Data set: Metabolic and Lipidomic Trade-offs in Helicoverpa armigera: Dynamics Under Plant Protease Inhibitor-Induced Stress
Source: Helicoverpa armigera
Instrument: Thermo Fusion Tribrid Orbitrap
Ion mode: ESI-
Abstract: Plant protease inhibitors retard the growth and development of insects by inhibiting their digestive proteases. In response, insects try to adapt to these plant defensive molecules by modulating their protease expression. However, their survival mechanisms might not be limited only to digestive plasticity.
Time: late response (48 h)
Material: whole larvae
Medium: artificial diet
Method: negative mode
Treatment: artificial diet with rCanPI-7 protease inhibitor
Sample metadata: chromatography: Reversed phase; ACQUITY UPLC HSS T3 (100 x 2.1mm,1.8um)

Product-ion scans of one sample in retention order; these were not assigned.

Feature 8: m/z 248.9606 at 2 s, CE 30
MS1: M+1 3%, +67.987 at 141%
206.151 77
136.910 509
132.848 78
129.162 78
124.865 79
123.981 82
112.986 999
103.118 72
92.920 332
92.065 75

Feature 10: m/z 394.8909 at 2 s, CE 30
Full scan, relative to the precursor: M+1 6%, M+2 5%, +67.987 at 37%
190.928 493
146.939 999
136.909 21
112.986 47
102.949 170

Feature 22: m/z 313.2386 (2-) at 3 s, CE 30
583.327 65
466.278 57
457.320 56
404.781 55
313.239 999
295.376 57
295.227 95
255.233 133
209.154 58
201.113 210
183.139 94
173.484 104
132.548 57
129.092 121
126.905 218
81.847 55
78.082 49
76.288 53
75.008 156

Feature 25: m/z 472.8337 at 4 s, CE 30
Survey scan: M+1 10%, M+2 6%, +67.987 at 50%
461.394 14
275.011 12
219.805 12
190.928 651
180.899 33
174.956 18
146.939 999
136.910 21
133.960 12
102.949 186

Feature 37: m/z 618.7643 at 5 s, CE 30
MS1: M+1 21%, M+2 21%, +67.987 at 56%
508.817 49
427.163 47
406.043 47
326.332 46
271.823 44
269.155 50
255.821 51
231.116 49
225.750 52
190.928 829
146.939 999
104.907 46
102.949 104
89.878 44

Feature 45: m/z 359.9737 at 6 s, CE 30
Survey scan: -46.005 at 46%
286.982 125
269.979 999
244.935 417
242.792 121
226.924 287
135.850 99
127.937 120

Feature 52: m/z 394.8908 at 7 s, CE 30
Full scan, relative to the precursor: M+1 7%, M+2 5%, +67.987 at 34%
190.928 460
174.956 10
146.939 999
136.910 16
112.986 48
102.949 169

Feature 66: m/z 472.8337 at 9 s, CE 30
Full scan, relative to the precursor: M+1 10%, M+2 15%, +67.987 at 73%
256.220 25
217.969 23
190.928 578
146.939 999
129.883 30
102.949 180
102.049 23
96.932 27

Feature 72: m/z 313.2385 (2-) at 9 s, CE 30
466.727 60
447.252 65
438.735 60
424.564 60
415.963 62
341.754 60
313.239 999
295.228 86
277.219 57
255.233 135
227.194 58
201.113 206
199.097 56
183.139 82
176.910 101
173.492 99
173.484 117
171.602 59
126.905 369
117.863 60
100.606 56
97.484 56
78.010 53
75.008 160

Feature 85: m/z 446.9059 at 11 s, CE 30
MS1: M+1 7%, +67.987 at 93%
304.871 39
267.790 36
247.029 39
242.944 63
231.740 32
180.900 49
174.956 999
146.961 51
138.080 38
75.022 33

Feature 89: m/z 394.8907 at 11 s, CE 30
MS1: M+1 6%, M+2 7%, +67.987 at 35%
190.928 491
174.956 19
146.939 999
136.910 19
112.985 48
102.949 161

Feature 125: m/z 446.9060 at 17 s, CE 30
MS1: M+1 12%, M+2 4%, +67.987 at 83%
291.969 27
242.944 68
223.173 29
207.066 25
174.956 999
159.072 30
146.961 52
83.909 27

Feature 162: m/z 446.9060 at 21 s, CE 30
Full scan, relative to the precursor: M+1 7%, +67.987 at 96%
428.048 26
352.066 24
280.281 23
242.944 91
174.956 999
163.208 22
158.979 22
146.961 46
115.145 23
115.046 24

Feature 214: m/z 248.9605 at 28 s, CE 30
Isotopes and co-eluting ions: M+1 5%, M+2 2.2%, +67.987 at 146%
189.770 35
186.458 43
173.491 140
173.482 86
158.236 48
149.408 39
112.986 999
109.325 37
87.041 37
84.368 43
75.343 44

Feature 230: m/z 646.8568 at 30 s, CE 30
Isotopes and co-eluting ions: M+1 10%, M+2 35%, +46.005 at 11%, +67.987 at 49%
542.214 378
380.908 410
262.160 319
238.932 999
207.115 322
117.083 319
115.083 328
112.985 421
102.957 798

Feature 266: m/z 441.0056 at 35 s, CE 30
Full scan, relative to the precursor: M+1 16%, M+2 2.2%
126.905 999

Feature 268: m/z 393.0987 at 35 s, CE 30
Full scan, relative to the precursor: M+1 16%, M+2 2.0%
310.903 76
242.041 61
241.012 280
226.119 60
209.058 59
189.786 60
180.067 187
168.038 81
167.035 140
153.988 55
140.875 73
126.905 653
112.986 322
109.099 53
96.969 176
89.024 73
78.959 917
78.919 999

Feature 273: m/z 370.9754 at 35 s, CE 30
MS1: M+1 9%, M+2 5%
126.905 999
112.985 22

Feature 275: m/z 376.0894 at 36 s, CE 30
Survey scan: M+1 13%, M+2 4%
376.089 19
322.952 17
296.904 14
261.289 16
261.126 20
248.077 47
242.080 122
212.029 18
167.021 24
145.062 20
145.014 24
130.087 64
126.905 999
118.931 30
118.051 22
114.056 19
112.985 198
111.020 16
102.999 14
101.024 27
82.966 14
77.070 16

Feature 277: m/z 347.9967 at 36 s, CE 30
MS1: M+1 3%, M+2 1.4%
288.072 36
218.022 21
180.067 78
145.062 14
126.905 999
112.986 73

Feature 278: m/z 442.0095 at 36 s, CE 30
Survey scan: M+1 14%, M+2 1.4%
128.035 362
126.905 999

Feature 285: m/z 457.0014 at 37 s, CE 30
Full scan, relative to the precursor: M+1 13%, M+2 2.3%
380.698 14
348.170 16
230.879 15
183.017 17
180.066 26
167.021 17
145.062 67
143.035 14
127.051 23
126.905 999
125.978 16
118.931 31
112.985 84

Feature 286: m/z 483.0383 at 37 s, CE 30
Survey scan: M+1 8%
391.189 189
347.846 56
331.905 48
322.695 47
223.956 57
218.994 81
218.022 110
171.006 219
168.066 85
167.021 91
152.996 110
145.062 506
126.905 999
125.942 46
124.077 53
122.948 57
112.985 73
109.089 49
78.959 114

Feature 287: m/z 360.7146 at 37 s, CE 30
360.715 206
180.067 14
153.044 18
152.043 999
151.040 999
148.859 12
148.850 17
148.839 27
148.829 27
148.819 15
145.062 12
137.020 24
136.016 36
126.905 185
118.931 25
117.019 14
112.985 57
108.902 29
93.030 11
92.026 23

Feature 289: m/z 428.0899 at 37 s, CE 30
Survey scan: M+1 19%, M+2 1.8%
113.989 146
112.985 999

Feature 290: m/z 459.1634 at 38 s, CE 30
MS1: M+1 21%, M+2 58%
145.062 999
128.035 44
127.051 199
109.041 36

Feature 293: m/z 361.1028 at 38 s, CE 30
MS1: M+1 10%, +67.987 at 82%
277.121 37
277.056 12
271.131 19
199.109 61
187.109 34
160.077 13
156.066 17
155.119 11
153.045 390
152.043 394
151.040 999
145.062 53
137.020 13
136.016 19
130.087 35
128.035 36
126.905 332
118.931 25
118.051 17
117.019 53
112.986 148
108.902 58
104.035 60
92.928 10
92.026 18

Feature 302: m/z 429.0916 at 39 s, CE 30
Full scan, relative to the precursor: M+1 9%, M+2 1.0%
345.228 16
313.057 15
261.124 10
192.066 13
190.051 21
145.062 27
128.035 12
115.059 38
115.040 13
114.990 137
114.056 122
113.989 117
112.985 999

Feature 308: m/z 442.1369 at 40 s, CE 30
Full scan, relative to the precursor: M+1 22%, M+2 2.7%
145.061 12
128.035 999
126.905 309
112.985 16
104.035 20

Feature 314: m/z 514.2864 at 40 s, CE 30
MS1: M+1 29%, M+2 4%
514.285 999
470.300 7
200.093 71
186.125 5
145.062 10
126.905 6
112.985 17

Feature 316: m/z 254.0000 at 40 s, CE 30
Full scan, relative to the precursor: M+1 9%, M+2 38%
230.756 19
216.988 21
186.110 21
183.010 28
180.067 999
170.082 24
169.986 27
168.067 35
163.040 343
136.077 31
126.002 49
124.077 106
119.050 85
114.055 22
113.048 20
112.985 33
109.846 18
104.035 34
101.886 21
95.968 21
93.034 39
89.024 41

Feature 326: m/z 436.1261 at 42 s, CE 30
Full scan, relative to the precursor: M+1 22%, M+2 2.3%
184.001 17
168.066 16
145.062 24
122.025 999
112.985 11
78.035 13

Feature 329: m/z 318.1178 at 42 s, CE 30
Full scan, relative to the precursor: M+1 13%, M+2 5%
300.059 28
276.018 12
274.098 12
234.100 73
203.083 13
166.062 23
150.042 13
143.046 16
135.030 17
128.035 32
123.029 18
122.072 32
122.024 16
114.056 30
112.985 999
93.012 13
89.024 27

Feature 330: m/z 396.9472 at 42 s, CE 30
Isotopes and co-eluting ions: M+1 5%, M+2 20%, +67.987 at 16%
341.345 11
273.061 11
240.136 12
229.098 11
167.927 11
167.035 74
145.062 999
128.959 30
128.035 12
127.051 82
114.056 23
110.025 32
83.967 11

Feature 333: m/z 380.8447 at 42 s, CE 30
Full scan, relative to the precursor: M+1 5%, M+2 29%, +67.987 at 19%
330.289 18
285.268 18
279.964 17
213.050 36
145.062 270
128.960 999
128.035 26
126.905 72
112.985 37

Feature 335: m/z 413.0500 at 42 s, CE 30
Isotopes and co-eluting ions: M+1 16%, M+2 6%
395.000 15
383.137 17
329.235 28
329.089 81
328.667 21
242.288 18
221.979 18
218.104 15
167.035 999
148.860 22
148.851 35
148.841 56
148.830 67
148.819 33
148.809 27
145.062 328
127.051 34
114.056 19
112.985 42
99.009 25
98.024 19
92.946 15

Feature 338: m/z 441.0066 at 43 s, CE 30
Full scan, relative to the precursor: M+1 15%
273.171 23
145.062 27
127.051 16
126.905 999

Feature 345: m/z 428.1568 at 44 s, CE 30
344.217 15
151.040 14
114.056 169
113.989 146
112.985 999
89.024 19

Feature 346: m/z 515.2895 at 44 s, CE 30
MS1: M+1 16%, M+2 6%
515.288 999
201.113 17
167.035 11

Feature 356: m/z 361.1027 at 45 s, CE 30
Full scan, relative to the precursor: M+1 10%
243.123 30
223.866 18
201.113 28
199.109 49
181.886 20
171.103 27
168.066 18
155.107 30
154.062 87
153.044 364
152.043 393
151.040 999
136.016 34
135.030 19
130.088 25
126.905 69
112.985 28
104.035 22
97.019 18
89.024 27
78.939 21

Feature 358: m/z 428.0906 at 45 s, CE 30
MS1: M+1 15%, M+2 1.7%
344.215 27
284.770 13
162.190 14
154.062 25
114.056 126
113.989 149
112.985 999
89.024 13

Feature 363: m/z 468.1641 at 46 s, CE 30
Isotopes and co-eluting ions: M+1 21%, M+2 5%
154.062 999
137.036 38
136.052 16
93.046 23

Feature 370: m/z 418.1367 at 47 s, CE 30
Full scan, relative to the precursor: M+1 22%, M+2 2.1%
372.276 16
272.186 14
254.176 21
214.145 11
166.062 16
154.062 11
104.035 999
78.959 10

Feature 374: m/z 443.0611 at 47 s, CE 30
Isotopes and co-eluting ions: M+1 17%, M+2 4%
337.337 157
156.076 130
154.062 349
129.039 160
128.960 999
128.035 556
126.905 259
112.985 525
110.940 130
87.909 129

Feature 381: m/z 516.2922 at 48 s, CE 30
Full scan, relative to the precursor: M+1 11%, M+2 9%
516.286 999
417.430 10
352.110 10
343.349 9
334.136 10
282.129 9
202.108 16
192.230 8
117.073 8
112.985 13
88.995 8
79.893 10
77.899 8

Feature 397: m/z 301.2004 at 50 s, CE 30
301.202 42
283.061 284
281.046 48
269.046 999
255.067 92
253.051 26
242.059 406
241.051 342
239.072 38
225.056 58
224.048 176
211.040 451
183.103 28
182.037 27
143.071 22

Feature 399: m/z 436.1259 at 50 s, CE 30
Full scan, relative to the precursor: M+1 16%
149.050 100
148.870 131
148.863 152
148.853 165
148.845 254
148.836 441
148.827 386
148.818 253
148.809 159
122.025 999
101.081 101

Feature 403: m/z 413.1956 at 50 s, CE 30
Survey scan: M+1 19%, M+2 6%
329.233 999
311.223 15
293.212 11
267.100 11
249.090 13
229.145 97
211.134 81
171.103 87
145.062 21
139.112 22

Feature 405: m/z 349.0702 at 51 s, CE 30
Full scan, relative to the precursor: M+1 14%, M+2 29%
279.019 170
270.743 119
245.740 125
166.062 228
154.062 999
151.040 312
147.066 167
122.072 623
119.887 120
112.985 216
105.019 185
87.112 109
78.959 253

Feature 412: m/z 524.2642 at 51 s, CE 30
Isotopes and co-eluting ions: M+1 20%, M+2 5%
450.518 154
329.234 872
327.219 201
312.157 135
309.206 339
291.197 999
270.187 133
255.950 134
247.207 162
239.129 210
218.877 153
214.048 253
209.118 396
196.038 265
193.123 159
183.102 220
181.034 139
171.103 602
154.062 784
152.995 213
140.011 383
137.097 256
119.035 141
115.152 129
114.860 140

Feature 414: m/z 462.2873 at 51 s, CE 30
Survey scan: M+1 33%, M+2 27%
462.286 999
363.188 43
329.233 48
320.794 33
281.054 36
184.818 29
163.800 35
154.062 33
148.070 59
147.066 120
107.083 31
89.024 182
